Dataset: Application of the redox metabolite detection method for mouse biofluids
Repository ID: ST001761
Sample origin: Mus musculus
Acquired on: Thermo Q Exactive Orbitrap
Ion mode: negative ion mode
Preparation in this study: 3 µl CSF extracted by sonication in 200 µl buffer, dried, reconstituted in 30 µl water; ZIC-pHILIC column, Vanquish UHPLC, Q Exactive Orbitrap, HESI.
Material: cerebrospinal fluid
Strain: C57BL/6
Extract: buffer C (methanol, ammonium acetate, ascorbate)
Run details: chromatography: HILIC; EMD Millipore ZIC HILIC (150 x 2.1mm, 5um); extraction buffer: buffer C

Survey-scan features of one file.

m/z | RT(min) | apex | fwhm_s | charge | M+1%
136.033 | 15.92 | 1.9e4 | 24 | - | -
148.033 | 15.92 | 1.8e4 | 20 | - | -
96.977 | 15.95 | 6.0e4 | 6 | - | -
132.868 | 15.95 | 2.4e4 | 48 | - | -
125.024 | 15.95 | 2.0e4 | 30 | - | -
188.020 | 16.00 | 2.9e4 | 109 | - | -
144.976 | 16.00 | 2.4e4 | 36 | - | -
234.945 | 16.00 | 2.4e4 | 9 | - | -
251.016 | 16.02 | 2.9e4 | 8 | - | -
201.077 | 16.02 | 1.9e4 | 6 | - | -
96.977 | 16.05 | 7.0e4 | 8 | - | -
121.041 | 16.05 | 2.5e4 | 84 | - | -
234.932 | 16.05 | 2.0e4 | 9 | - | -
125.061 | 16.05 | 1.8e4 | 18 | - | -
140.966 | 16.07 | 5.4e4 | 95 | - | -
93.019 | 16.07 | 3.2e4 | 18 | - | -
169.087 | 16.07 | 2.5e4 | 9 | - | -
173.082 | 16.07 | 2.4e4 | 56 | - | -
212.002 | 16.07 | 2.0e4 | 14 | - | -
223.134 | 16.07 | 1.9e4 | 8 | - | -
220.147 | 16.10 | 2.9e4 | 6 | - | -
168.961 | 16.10 | 2.2e4 | 8 | - | -
107.934 | 16.10 | 1.9e4 | 6 | - | -
155.947 | 16.10 | 1.9e4 | 42 | - | -
142.999 | 16.10 | 1.8e4 | 11 | - | -
88.040 | 16.12 | 4.1e4 | 74 | - | -
130.051 | 16.12 | 1.8e4 | 47 | - | -
196.936 | 16.15 | 1.8e4 | 17 | - | -
96.977 | 16.17 | 6.9e4 | 18 | - | -
228.205 | 16.17 | 3.1e4 | 7 | - | -
161.046 | 16.17 | 2.8e4 | 69 | - | -
221.182 | 16.17 | 2.4e4 | 8 | - | -
207.139 | 16.17 | 2.0e4 | 32 | - | -
112.999 | 16.17 | 2.0e4 | 24 | - | -
144.030 | 16.20 | 2.0e4 | 42 | - | -
396.961 | 16.22 | 4.4e4 | 6 | - | -
332.063 | 16.22 | 2.1e4 | 5 | - | -
313.931 | 16.22 | 2.2e4 | 7 | - | -
364.991 | 16.22 | 1.9e4 | 5 | - | -
143.035 | 16.22 | 1.9e4 | 35 | - | -
122.968 | 16.25 | 1.2e5 | 112 | - | -
212.002 | 16.25 | 2.3e4 | 24 | - | -
96.009 | 16.25 | 1.9e4 | 59 | - | -
254.015 | 16.27 | 2.0e4 | 5 | - | -
199.098 | 16.30 | 2.2e4 | 24 | - | -
176.942 | 16.30 | 1.9e4 | 21 | - | -
408.899 | 16.30 | 1.9e4 | 9 | - | -
199.134 | 16.32 | 1.8e4 | 18 | - | -
163.113 | 16.32 | 1.8e4 | 17 | - | -
416.947 | 16.35 | 2.7e4 | 5 | - | -
93.019 | 16.35 | 2.5e4 | 6 | - | -
125.900 | 16.35 | 1.9e4 | 14 | - | -
150.002 | 16.37 | 3.1e4 | 66 | - | -
134.986 | 16.37 | 2.4e4 | 17 | - | -
159.103 | 16.37 | 2.3e4 | 15 | - | -
153.092 | 16.40 | 1.8e4 | 9 | - | -
114.020 | 16.43 | 2.5e4 | 29 | - | -
154.087 | 16.43 | 2.5e4 | 57 | - | -
241.145 | 16.43 | 2.1e4 | 16 | - | -
234.158 | 16.43 | 2.0e4 | 6 | - | -
167.038 | 16.43 | 1.8e4 | 11 | - | -
93.019 | 16.45 | 2.7e4 | 11 | - | -
136.033 | 16.45 | 2.2e4 | 6 | - | -
152.989 | 16.45 | 2.1e4 | 36 | - | -
134.973 | 16.45 | 2.1e4 | 51 | - | -
125.061 | 16.45 | 2.0e4 | 24 | - | -
133.066 | 16.45 | 1.9e4 | 29 | - | -
306.985 | 16.48 | 7.5e4 | 4 | 1 | 13
396.960 | 16.48 | 6.8e4 | 6 | - | -
332.063 | 16.48 | 5.4e4 | 2 | - | -
295.885 | 16.48 | 3.5e4 | 3 | - | -
257.981 | 16.48 | 2.9e4 | 5 | - | -
364.991 | 16.48 | 2.8e4 | 4 | - | -
163.025 | 16.48 | 2.7e4 | 8 | - | -
426.937 | 16.48 | 2.6e4 | 6 | - | -
297.883 | 16.48 | 2.3e4 | 4 | - | -
277.145 | 16.48 | 2.1e4 | 3 | - | -
96.985 | 16.48 | 2.0e4 | 18 | - | -
132.868 | 16.48 | 2.0e4 | 6 | - | -
96.977 | 16.50 | 6.3e4 | 20 | - | -
165.997 | 16.50 | 2.3e4 | 48 | - | -
117.056 | 16.50 | 2.2e4 | 116 | - | -
144.975 | 16.50 | 2.0e4 | 60 | - | -
151.077 | 16.53 | 2.0e4 | 6 | - | -
166.015 | 16.53 | 2.0e4 | 26 | - | -
315.886 | 16.53 | 1.9e4 | 9 | - | -
284.268 | 16.53 | 1.8e4 | 25 | - | -
174.017 | 16.55 | 2.3e4 | 20 | - | -
126.020 | 16.55 | 2.2e4 | 81 | - | -
155.071 | 16.55 | 2.1e4 | 21 | - | -
112.040 | 16.58 | 2.3e4 | 36 | - | -
170.082 | 16.60 | 1.9e4 | 14 | - | -
169.087 | 16.63 | 3.7e4 | 33 | - | -
93.035 | 16.65 | 1.4e5 | 326 | - | -
134.047 | 16.65 | 3.0e4 | 17 | - | -
93.019 | 16.65 | 2.6e4 | 14 | - | -
194.082 | 16.65 | 2.1e4 | 23 | - | -
166.015 | 16.65 | 2.0e4 | 15 | - | -
153.031 | 16.65 | 1.9e4 | 9 | - | -
392.864 | 16.70 | 2.8e4 | 23 | - | -
116.080 | 16.70 | 2.7e4 | 41 | - | -
198.990 | 16.70 | 2.6e4 | 140 | - | -
92.025 | 16.70 | 2.3e4 | 89 | - | -
201.113 | 16.70 | 2.0e4 | 23 | - | -
131.071 | 16.70 | 1.9e4 | 36 | - | -
207.139 | 16.73 | 1.9e4 | 6 | - | -
152.989 | 16.73 | 1.8e4 | 6 | - | -
234.933 | 16.73 | 1.8e4 | 15 | - | -
153.092 | 16.75 | 2.2e4 | 20 | - | -
112.999 | 16.75 | 2.1e4 | 48 | - | -
187.061 | 16.75 | 1.9e4 | 17 | - | -
125.097 | 16.75 | 1.8e4 | 8 | - | -
117.019 | 16.78 | 1.7e5 | 47 | - | -
99.045 | 16.78 | 3.1e4 | 65 | - | -
238.889 | 16.78 | 2.7e4 | 5 | - | -
169.087 | 16.78 | 2.2e4 | 12 | - | -
360.888 | 16.78 | 1.9e4 | 7 | - | -
96.977 | 16.80 | 7.1e4 | 12 | - | -
394.851 | 16.80 | 2.8e4 | 11 | - | -
316.894 | 16.80 | 2.7e4 | 10 | - | -
135.945 | 16.80 | 1.8e4 | 63 | - | -
111.045 | 16.83 | 2.4e4 | 14 | - | -
134.047 | 16.85 | 2.4e4 | 6 | - | -
288.895 | 16.88 | 2.0e4 | 29 | - | -
200.958 | 16.88 | 1.9e4 | 36 | - | -
436.827 | 16.90 | 2.4e4 | 3 | - | -
152.989 | 16.90 | 2.2e4 | 12 | - | -
194.082 | 16.90 | 2.0e4 | 24 | - | -
93.019 | 16.93 | 2.5e4 | 8 | - | -
255.919 | 16.93 | 2.2e4 | 9 | - | -
130.051 | 16.93 | 2.1e4 | 11 | - | -
134.047 | 16.98 | 3.3e4 | 6 | - | -
125.024 | 16.98 | 2.0e4 | 12 | - | -
187.061 | 16.98 | 1.9e4 | 27 | - | -
211.134 | 17.00 | 1.9e4 | 66 | - | -
159.103 | 17.00 | 1.8e4 | 32 | - | -
212.002 | 17.03 | 2.2e4 | 8 | - | -
86.025 | 17.03 | 2.2e4 | 104 | - | -
228.205 | 17.05 | 2.7e4 | 12 | - | -
296.883 | 17.05 | 1.9e4 | 4 | - | -
169.123 | 17.08 | 2.5e4 | 63 | - | -
199.098 | 17.08 | 2.3e4 | 30 | - | -
132.868 | 17.08 | 2.1e4 | 50 | - | -
134.973 | 17.08 | 2.0e4 | 30 | - | -
114.020 | 17.10 | 2.2e4 | 35 | - | -
166.023 | 17.10 | 1.9e4 | 35 | - | -
316.883 | 17.10 | 1.8e4 | 6 | - | -
173.082 | 17.13 | 2.8e4 | 30 | - | -
313.931 | 17.13 | 2.5e4 | 3 | - | -
93.019 | 17.13 | 2.1e4 | 8 | - | -
158.976 | 17.13 | 1.8e4 | 39 | - | -
237.124 | 17.15 | 8.4e4 | 457 | - | -
166.054 | 17.15 | 8.1e4 | 229 | - | -
310.878 | 17.15 | 3.1e4 | 6 | - | -
297.153 | 17.15 | 3.0e4 | 30 | - | -
151.076 | 17.15 | 2.5e4 | 15 | - | -
121.041 | 17.15 | 2.5e4 | 158 | - | -
330.922 | 17.15 | 2.2e4 | 6 | - | -
309.174 | 17.15 | 2.0e4 | 5 | - | -
212.075 | 17.18 | 2.0e4 | 21 | - | -
169.087 | 17.20 | 2.9e4 | 27 | - | -
96.960 | 17.20 | 2.2e4 | 9 | - | -
314.886 | 17.23 | 9.5e4 | 181 | - | -
158.976 | 17.26 | 1.8e4 | 26 | - | -
200.958 | 17.26 | 1.8e4 | 14 | - | -
134.047 | 17.28 | 3.7e4 | 18 | - | -
312.172 | 17.28 | 2.7e4 | 3 | - | -
122.033 | 17.28 | 2.6e4 | 74 | - | -
153.031 | 17.31 | 1.8e4 | 36 | - | -
161.046 | 17.36 | 2.8e4 | 59 | - | -
134.973 | 17.36 | 2.4e4 | 5 | - | -
221.182 | 17.36 | 1.9e4 | 3 | - | -
268.925 | 17.36 | 1.8e4 | 5 | - | -
93.019 | 17.38 | 3.3e4 | 20 | - | -
169.087 | 17.38 | 2.8e4 | 6 | - | -
312.915 | 17.38 | 2.7e4 | 18 | - | -
220.936 | 17.38 | 2.6e4 | 8 | - | -
183.103 | 17.38 | 2.0e4 | 21 | - | -
416.842 | 17.38 | 1.8e4 | 5 | - | -
239.140 | 17.41 | 3.5e4 | 23 | - | -
155.071 | 17.41 | 2.0e4 | 6 | - | -
252.944 | 17.43 | 2.3e4 | 9 | - | -
166.015 | 17.43 | 2.0e4 | 12 | - | -
134.047 | 17.46 | 2.8e4 | 12 | - | -
187.098 | 17.48 | 3.5e4 | 56 | - | -
111.045 | 17.48 | 2.3e4 | 15 | - | -
407.902 | 17.48 | 2.1e4 | 54 | - | -
131.071 | 17.48 | 2.0e4 | 54 | - | -
123.009 | 17.48 | 1.9e4 | 9 | - | -
306.986 | 17.51 | 1.6e5 | 3 | 1 | 14
257.982 | 17.51 | 7.9e4 | 3 | - | -
426.938 | 17.51 | 6.0e4 | 3 | - | -
416.947 | 17.51 | 5.0e4 | 4 | - | -
140.966 | 17.51 | 4.6e4 | 106 | - | -
177.029 | 17.51 | 3.7e4 | 18 | - | -
295.885 | 17.51 | 3.3e4 | 5 | - | -
364.991 | 17.51 | 3.2e4 | 3 | - | -
152.989 | 17.51 | 2.8e4 | 29 | - | -
332.063 | 17.51 | 2.7e4 | 5 | - | -
200.957 | 17.53 | 2.8e4 | 8 | - | -
143.035 | 17.53 | 2.4e4 | 14 | - | -
166.023 | 17.53 | 1.9e4 | 41 | - | -
96.977 | 17.56 | 5.1e4 | 6 | - | -
194.940 | 17.56 | 2.6e4 | 59 | - | -
235.905 | 17.56 | 1.8e4 | 9 | - | -
329.925 | 17.58 | 3.4e4 | 33 | - | -
241.144 | 17.61 | 2.8e4 | 5 | - | -
113.036 | 17.61 | 1.8e4 | 12 | - | -
96.977 | 17.63 | 6.2e4 | 9 | - | -
207.139 | 17.63 | 1.8e4 | 8 | - | -
134.047 | 17.66 | 3.0e4 | 11 | - | -
332.063 | 17.66 | 2.6e4 | 9 | - | -
410.837 | 17.66 | 2.4e4 | 31 | - | -
132.868 | 17.66 | 2.1e4 | 15 | - | -
220.147 | 17.68 | 2.9e4 | 6 | - | -
183.103 | 17.68 | 1.8e4 | 6 | - | -
336.868 | 17.71 | 4.7e4 | 15 | - | -
306.897 | 17.73 | 2.7e4 | 6 | - | -
297.884 | 17.73 | 2.4e4 | 5 | - | -
93.019 | 17.73 | 2.4e4 | 15 | - | -
133.066 | 17.73 | 2.0e4 | 17 | - | -
123.009 | 17.73 | 2.0e4 | 11 | - | -
134.047 | 17.76 | 2.6e4 | 6 | - | -
160.910 | 17.76 | 2.4e4 | 30 | - | -
223.134 | 17.76 | 1.9e4 | 7 | - | -
103.004 | 17.76 | 1.8e4 | 17 | - | -
156.908 | 17.78 | 8.3e4 | 35 | - | -
294.135 | 17.81 | 3.1e4 | 12 | - | -
158.909 | 17.81 | 3.1e4 | 32 | - | -
234.158 | 17.81 | 2.3e4 | 8 | - | -
157.909 | 17.81 | 2.2e4 | 20 | - | -
125.061 | 17.81 | 1.9e4 | 56 | - | -
166.041 | 17.86 | 2.6e4 | 97 | - | -
137.967 | 17.86 | 2.3e4 | 18 | - | -
137.025 | 17.88 | 3.0e4 | 68 | - | -
111.045 | 17.88 | 2.1e4 | 6 | - | -
149.010 | 17.88 | 2.0e4 | 24 | - | -
220.936 | 17.88 | 2.0e4 | 11 | - | -
183.103 | 17.88 | 1.8e4 | 21 | - | -
154.960 | 17.91 | 1.0e5 | 154 | - | -
168.961 | 17.91 | 3.1e4 | 158 | - | -
134.047 | 17.91 | 2.2e4 | 8 | - | -
199.134 | 17.91 | 1.9e4 | 15 | - | -
123.009 | 17.91 | 1.9e4 | 21 | - | -
96.977 | 17.93 | 5.8e4 | 11 | - | -
201.113 | 17.93 | 1.9e4 | 20 | - | -
221.182 | 17.93 | 1.8e4 | 8 | - | -
406.903 | 17.96 | 1.0e5 | 163 | - | -
251.947 | 17.96 | 2.8e4 | 24 | - | -
232.937 | 17.96 | 2.6e4 | 71 | - | -
163.025 | 17.96 | 2.3e4 | 20 | - | -
96.985 | 17.96 | 2.0e4 | 39 | - | -
194.082 | 17.98 | 2.5e4 | 29 | - | -
155.071 | 17.98 | 2.4e4 | 20 | - | -
133.066 | 17.98 | 1.9e4 | 15 | - | -
130.051 | 17.98 | 1.8e4 | 18 | - | -
118.009 | 18.03 | 2.8e4 | 154 | - | -
352.870 | 18.03 | 1.8e4 | 5 | - | -
166.957 | 18.03 | 1.8e4 | 20 | - | -
117.056 | 18.06 | 2.2e4 | 27 | - | -
286.922 | 18.06 | 1.8e4 | 3 | - | -
194.906 | 18.08 | 7.8e4 | 104 | - | -
414.845 | 18.08 | 2.7e4 | 11 | - | -
196.936 | 18.08 | 1.9e4 | 12 | - | -
134.047 | 18.11 | 2.9e4 | 9 | - | -
127.040 | 18.11 | 2.0e4 | 11 | - | -
96.977 | 18.14 | 6.3e4 | 20 | - | -
127.999 | 18.14 | 2.8e4 | 87 | - | -
143.035 | 18.14 | 2.1e4 | 6 | - | -
346.878 | 18.14 | 1.8e4 | 6 | - | -
252.944 | 18.15 | 2.3e4 | 5 | - | -
238.889 | 18.16 | 2.2e4 | 12 | - | -
144.030 | 18.16 | 2.1e4 | 29 | - | -
123.056 | 18.19 | 2.4e4 | 54 | - | -
299.044 | 18.21 | 1.9e4 | 15 | - | -
220.936 | 18.21 | 1.8e4 | 18 | - | -
154.972 | 18.24 | 1.9e4 | 50 | - | -
183.103 | 18.26 | 2.1e4 | 9 | - | -
165.997 | 18.26 | 1.9e4 | 45 | - | -
208.954 | 18.26 | 1.9e4 | 8 | - | -
131.071 | 18.26 | 1.9e4 | 15 | - | -
288.887 | 18.26 | 1.8e4 | 12 | - | -
163.113 | 18.31 | 1.8e4 | 20 | - | -
254.919 | 18.34 | 1.3e5 | 190 | - | -
134.047 | 18.34 | 3.1e4 | 20 | - | -
80.965 | 18.36 | 1.2e5 | 71 | - | -
276.901 | 18.36 | 3.3e4 | 56 | - | -
122.033 | 18.36 | 2.8e4 | 17 | - | -
145.123 | 18.36 | 2.5e4 | 95 | - | -
111.045 | 18.36 | 2.1e4 | 62 | - | -
159.103 | 18.36 | 1.9e4 | 9 | - | -
151.077 | 18.36 | 1.9e4 | 17 | - | -
220.147 | 18.39 | 2.9e4 | 6 | - | -
187.061 | 18.39 | 2.1e4 | 59 | - | -
199.134 | 18.39 | 1.9e4 | 12 | - | -
227.071 | 18.39 | 1.8e4 | 34 | - | -
224.083 | 18.41 | 2.5e4 | 5 | - | -
272.883 | 18.41 | 2.2e4 | 5 | - | -
194.940 | 18.41 | 2.0e4 | 21 | - | -
154.960 | 18.44 | 1.1e5 | 38 | - | -
199.098 | 18.44 | 2.4e4 | 48 | - | -
154.972 | 18.44 | 2.3e4 | 32 | - | -
154.087 | 18.44 | 2.3e4 | 35 | - | -
143.035 | 18.44 | 2.0e4 | 41 | - | -
436.827 | 18.44 | 1.9e4 | 14 | - | -
149.061 | 18.46 | 2.1e4 | 30 | - | -
96.009 | 18.46 | 2.0e4 | 18 | - | -
153.092 | 18.46 | 2.0e4 | 72 | - | -
125.024 | 18.46 | 1.9e4 | 18 | - | -
211.134 | 18.46 | 1.8e4 | 6 | - | -
96.977 | 18.49 | 6.9e4 | 14 | - | -
354.879 | 18.49 | 5.8e4 | 149 | - | -
169.087 | 18.49 | 3.4e4 | 24 | - | -
185.118 | 18.49 | 2.7e4 | 89 | - | -
167.038 | 18.49 | 2.1e4 | 11 | - | -
228.205 | 18.49 | 1.9e4 | 6 | - | -
332.897 | 18.51 | 3.7e4 | 8 | - | -
134.986 | 18.51 | 3.5e4 | 80 | - | -
93.019 | 18.51 | 3.2e4 | 36 | - | -
169.123 | 18.51 | 2.7e4 | 44 | - | -
127.040 | 18.51 | 1.9e4 | 27 | - | -
212.002 | 18.54 | 2.1e4 | 95 | - | -
294.912 | 18.56 | 6.0e4 | 60 | - | -
94.982 | 18.56 | 3.7e4 | 6 | - | -
149.097 | 18.56 | 2.6e4 | 20 | - | -
172.970 | 18.59 | 1.4e5 | 198 | - | -
134.047 | 18.59 | 2.6e4 | 8 | - | -
233.191 | 18.61 | 1.8e4 | 8 | - | -
116.929 | 18.64 | 9.0e4 | 109 | - | -
161.046 | 18.64 | 2.5e4 | 59 | - | -
188.020 | 18.64 | 2.4e4 | 9 | - | -
258.921 | 18.64 | 2.3e4 | 9 | - | -
194.940 | 18.64 | 2.1e4 | 20 | - | -
157.051 | 18.64 | 1.9e4 | 11 | - | -
152.989 | 18.66 | 2.6e4 | 35 | - | -
153.031 | 18.66 | 2.0e4 | 27 | - | -
320.896 | 18.66 | 2.0e4 | 11 | - | -
133.066 | 18.66 | 1.9e4 | 24 | - | -
117.056 | 18.66 | 1.8e4 | 24 | - | -
235.905 | 18.69 | 1.8e4 | 9 | - | -
93.019 | 18.71 | 2.6e4 | 12 | - | -
92.025 | 18.71 | 2.1e4 | 17 | - | -
221.182 | 18.71 | 1.9e4 | 28 | - | -
119.035 | 18.71 | 1.9e4 | 18 | - | -
116.080 | 18.71 | 1.9e4 | 11 | - | -
96.977 | 18.74 | 5.3e4 | 6 | - | -
174.955 | 18.74 | 2.6e4 | 21 | - | -
134.047 | 18.74 | 2.3e4 | 8 | - | -
297.884 | 18.74 | 1.9e4 | 5 | - | -
112.988 | 18.76 | 1.9e4 | 47 | - | -
96.009 | 18.76 | 1.8e4 | 38 | - | -
176.942 | 18.79 | 3.2e4 | 104 | - | -
96.977 | 18.81 | 6.1e4 | 5 | - | -
376.861 | 18.81 | 5.3e4 | 143 | - | -
131.071 | 18.81 | 2.1e4 | 41 | - | -
211.134 | 18.81 | 2.0e4 | 14 | - | -
183.103 | 18.81 | 2.0e4 | 42 | - | -
194.952 | 18.84 | 8.4e4 | 148 | - | -
125.024 | 18.84 | 1.8e4 | 14 | - | -
134.047 | 18.86 | 2.4e4 | 20 | - | -
137.967 | 18.86 | 1.8e4 | 17 | - | -
257.982 | 18.89 | 3.6e4 | 6 | - | -
364.991 | 18.89 | 2.7e4 | 5 | - | -
288.887 | 18.91 | 2.2e4 | 16 | - | -
316.894 | 18.93 | 4.2e4 | 39 | - | -
76.970 | 18.94 | 1.5e5 | 68 | - | -
93.019 | 18.94 | 2.1e4 | 9 | - | -
286.923 | 18.96 | 2.6e4 | 13 | - | -
103.040 | 18.96 | 2.4e4 | 11 | - | -
352.869 | 18.96 | 2.2e4 | 3 | - | -
159.066 | 18.96 | 2.1e4 | 56 | - | -
96.960 | 18.96 | 1.8e4 | 8 | - | -
328.879 | 18.98 | 8.1e4 | 45 | - | -
350.870 | 18.99 | 3.5e4 | 20 | - | -
306.897 | 18.99 | 2.6e4 | 6 | - | -
482.824 | 18.99 | 2.3e4 | 15 | - | -
207.139 | 18.99 | 2.1e4 | 21 | - | -
127.040 | 19.02 | 2.1e4 | 20 | - | -
312.902 | 19.03 | 2.0e4 | 27 | - | -
306.985 | 19.04 | 8.1e4 | 4 | - | -
416.947 | 19.04 | 4.5e4 | 6 | - | -
244.906 | 19.04 | 4.2e4 | 26 | - | -
300.917 | 19.04 | 3.1e4 | 19 | - | -
382.866 | 19.04 | 3.0e4 | 13 | - | -
488.829 | 19.04 | 2.3e4 | 8 | - | -
284.268 | 19.04 | 1.8e4 | 9 | - | -
394.851 | 19.07 | 6.2e4 | 20 | - | -
234.945 | 19.07 | 4.7e4 | 39 | - | -
418.867 | 19.07 | 3.3e4 | 11 | - | -
310.878 | 19.07 | 3.1e4 | 43 | - | -
456.835 | 19.07 | 2.8e4 | 6 | - | -
149.010 | 19.07 | 2.2e4 | 23 | - | -
408.856 | 19.09 | 3.0e4 | 20 | - | -
352.894 | 19.09 | 2.9e4 | 24 | - | -
355.879 | 19.09 | 2.9e4 | 10 | - | -
524.830 | 19.09 | 2.3e4 | 12 | - | -
448.837 | 19.09 | 2.2e4 | 9 | - | -
368.872 | 19.09 | 2.1e4 | 8 | - | -
594.794 | 19.09 | 1.9e4 | 8 | - | -
322.893 | 19.09 | 1.9e4 | 6 | - | -
